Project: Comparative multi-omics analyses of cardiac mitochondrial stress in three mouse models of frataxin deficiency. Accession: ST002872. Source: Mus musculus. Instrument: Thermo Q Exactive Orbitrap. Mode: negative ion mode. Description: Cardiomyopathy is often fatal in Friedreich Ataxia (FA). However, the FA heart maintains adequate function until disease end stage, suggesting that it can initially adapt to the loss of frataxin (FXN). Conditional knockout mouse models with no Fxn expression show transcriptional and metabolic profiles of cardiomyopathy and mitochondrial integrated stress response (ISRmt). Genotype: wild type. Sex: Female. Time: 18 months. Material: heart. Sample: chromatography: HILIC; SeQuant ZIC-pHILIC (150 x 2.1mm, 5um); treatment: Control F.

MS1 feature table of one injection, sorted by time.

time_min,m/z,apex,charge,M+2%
12.45,117.075,2.3e4,-,-
12.45,183.102,2.0e4,-,-
12.47,774.068,9.0e4,1,-
12.47,290.034,8.3e4,-,-
12.47,192.030,3.5e4,-,-
12.49,245.012,1.0e5,-,-
12.49,252.018,7.2e4,-,-
12.49,695.086,5.8e4,-,-
12.49,273.007,4.4e4,-,-
12.49,194.046,3.0e4,-,-
12.49,181.025,3.0e4,-,-
12.49,231.027,2.9e4,-,-
12.49,258.038,2.3e4,-,-
12.51,307.007,1.8e5,-,-
12.51,396.000,9.9e4,-,-
12.51,138.980,5.8e4,-,-
12.51,421.005,5.5e4,-,-
12.51,196.061,4.3e4,-,-
12.51,643.957,4.2e4,-,-
12.51,485.101,3.3e4,-,-
12.51,187.015,2.7e4,-,-
12.51,181.091,2.5e4,-,-
12.51,262.093,2.4e4,-,-
12.51,181.014,2.1e4,-,-
12.53,621.974,1.1e5,-,-
12.53,166.014,5.6e4,-,-
12.53,112.989,4.9e4,-,-
12.53,353.052,4.6e4,-,-
12.53,610.164,3.8e4,-,-
12.53,151.061,3.4e4,-,-
12.53,112.012,3.3e4,-,-
12.53,113.049,2.7e4,-,-
12.55,402.994,1.8e5,-,-
12.55,542.993,1.7e5,-,-
12.55,135.045,1.3e5,-,-
12.55,738.982,3.8e4,-,-
12.57,96.944,1.3e5,-,-
12.57,444.032,1.1e5,-,-
12.57,237.988,1.0e5,-,-
12.57,194.873,8.7e4,-,-
12.57,366.960,8.6e4,-,-
12.57,121.031,7.7e4,-,-
12.57,154.087,6.0e4,-,-
12.57,236.957,5.2e4,-,-
12.57,738.947,4.7e4,-,-
12.57,153.055,4.0e4,-,-
12.59,791.319,6.4e4,-,-
12.59,202.072,6.1e4,-,-
12.61,298.069,1.4e5,-,-
12.61,127.004,9.3e4,-,-
12.61,392.904,7.8e4,-,-
12.61,140.976,6.9e4,-,-
12.61,164.957,6.2e4,-,-
12.61,245.006,5.9e4,-,-
12.61,159.102,5.8e4,-,-
12.61,210.962,4.9e4,-,-
12.61,301.080,4.6e4,-,-
12.61,144.992,3.6e4,-,-
12.61,190.018,3.5e4,-,-
12.61,125.061,3.2e4,-,-
12.63,203.103,1.7e5,-,-
12.63,189.051,9.7e4,-,-
12.63,420.021,9.7e4,-,-
12.63,782.805,8.5e4,-,-
12.63,135.031,8.3e4,-,-
12.63,166.051,7.9e4,-,-
12.63,250.145,6.0e4,-,-
12.63,104.043,4.0e4,-,-
12.63,396.046,3.5e4,-,-
12.63,889.296,3.2e4,-,-
12.63,215.001,2.2e4,-,-
12.63,215.004,2.0e4,-,-
12.63,73.233,1.9e4,-,-
12.63,451.028,1.7e4,-,-
12.65,96.994,1.7e5,-,-
12.65,142.975,1.6e5,-,-
12.65,684.830,1.4e5,-,-
12.65,398.885,7.6e4,-,-
12.65,236.978,6.5e4,-,-
12.65,880.782,5.7e4,-,-
12.65,116.846,5.6e4,-,-
12.65,840.307,5.0e4,-,-
12.65,237.098,4.9e4,-,-
12.65,534.804,4.9e4,-,-
12.65,176.999,4.8e4,-,-
12.65,187.001,4.3e4,-,-
12.65,436.827,3.6e4,-,-
12.65,80.963,3.4e4,-,-
12.65,106.041,3.1e4,-,-
12.67,610.798,1.7e5,-,-
12.67,96.995,1.5e5,-,-
12.67,96.945,1.4e5,-,-
12.67,96.974,1.2e5,-,-
12.67,194.876,9.2e4,-,-
12.67,138.031,8.4e4,-,-
12.67,100.012,5.9e4,-,-
12.67,96.977,4.0e4,-,-
12.69,273.038,4.8e4,-,-
12.69,742.330,4.3e4,-,-
12.69,121.041,4.1e4,-,-
12.69,159.965,3.3e4,-,-
12.71,254.959,4.5e4,-,-
12.71,162.056,2.9e4,-,-
12.71,191.035,2.6e4,-,-
12.71,195.066,2.5e4,-,-
12.73,334.879,1.4e5,-,-
12.73,139.004,8.4e4,-,-
12.73,706.812,5.5e4,-,-
12.73,96.975,5.0e4,-,-
12.73,415.845,3.9e4,-,-
12.73,478.921,3.8e4,-,-
12.73,496.863,3.7e4,-,-
12.73,181.062,3.7e4,-,-
12.73,514.823,3.3e4,-,-
12.73,176.046,3.3e4,-,-
12.73,174.019,2.4e4,-,-
12.75,510.859,1.7e5,-,-
12.75,154.026,5.0e4,-,-
12.75,195.016,4.8e4,-,-
12.75,804.787,3.1e4,-,-
12.75,338.988,3.1e4,-,-
12.75,130.060,3.1e4,-,-
12.75,902.765,2.9e4,-,-
12.75,97.029,2.8e4,-,-
12.78,261.038,1.1e5,-,-
12.78,359.015,7.1e4,-,-
12.78,624.800,4.1e4,-,-
12.78,526.823,3.4e4,-,-
12.78,135.056,2.4e4,-,-
12.78,128.010,2.4e4,-,-
12.80,608.836,9.3e4,-,-
12.80,180.030,4.6e4,-,-
12.80,213.186,3.4e4,-,-
12.80,143.046,3.4e4,-,-
12.80,155.010,2.2e4,-,-
12.80,128.072,2.1e4,-,-
12.82,454.976,1.3e5,-,-
12.82,137.940,6.8e4,-,-
12.82,96.960,4.9e4,-,-
12.82,192.991,2.3e4,-,-
12.84,135.945,1.7e5,-,-
12.84,178.884,1.2e5,-,-
12.84,414.858,7.0e4,-,-
12.84,728.794,2.9e4,-,-
12.84,201.077,2.9e4,-,-
12.84,207.066,2.8e4,-,-
12.84,387.092,2.6e4,-,-
12.84,160.025,2.2e4,-,-
12.84,221.984,2.1e4,-,-
12.84,205.025,2.1e4,-,-
12.84,260.125,2.0e4,-,-
12.84,262.093,1.8e4,-,-
12.86,150.019,8.0e4,-,-
12.86,289.115,6.8e4,-,-
12.86,312.095,6.6e4,-,-
12.86,574.935,5.2e4,-,-
12.86,198.899,3.4e4,-,-
12.86,192.023,3.3e4,-,-
12.86,100.961,2.6e4,-,-
12.86,672.911,1.9e4,-,-
12.86,113.026,1.8e4,-,-
12.88,198.893,5.8e4,-,-
12.88,137.986,4.8e4,-,-
12.88,150.042,4.5e4,-,-
12.88,519.051,3.1e4,-,-
12.88,552.953,3.0e4,-,-
12.88,122.976,2.4e4,-,-
12.88,222.077,2.3e4,-,-
12.88,542.009,2.1e4,-,-
12.88,231.006,1.7e4,-,-
12.90,121.041,3.5e4,-,-
12.90,294.872,3.5e4,-,-
12.90,404.060,3.0e4,-,-
12.90,630.138,2.6e4,-,-
12.90,213.149,2.0e4,-,-
12.92,207.014,1.1e5,-,-
12.92,194.900,9.0e4,-,-
12.92,476.958,5.6e4,-,-
12.92,76.012,3.8e4,-,-
12.92,134.036,3.5e4,-,-
12.92,400.973,3.3e4,-,-
12.92,170.997,3.2e4,-,-
12.92,96.987,2.8e4,-,-
12.92,131.054,2.2e4,-,-
12.92,378.981,2.1e4,-,-
12.92,137.044,1.7e4,-,-
12.94,89.027,4.0e4,-,-
12.94,177.048,2.5e4,-,-
12.94,233.030,2.5e4,-,-
12.94,358.948,2.3e4,-,-
12.94,176.046,2.2e4,-,-
12.94,117.929,2.1e4,-,-
12.97,629.134,1.0e5,-,-
12.97,428.846,2.8e4,-,-
12.97,171.030,2.5e4,-,-
12.97,250.002,2.2e4,-,-
12.97,347.059,2.2e4,-,-
12.97,143.054,2.0e4,-,-
12.97,204.999,1.8e4,-,-
12.99,135.030,1.8e5,-,-
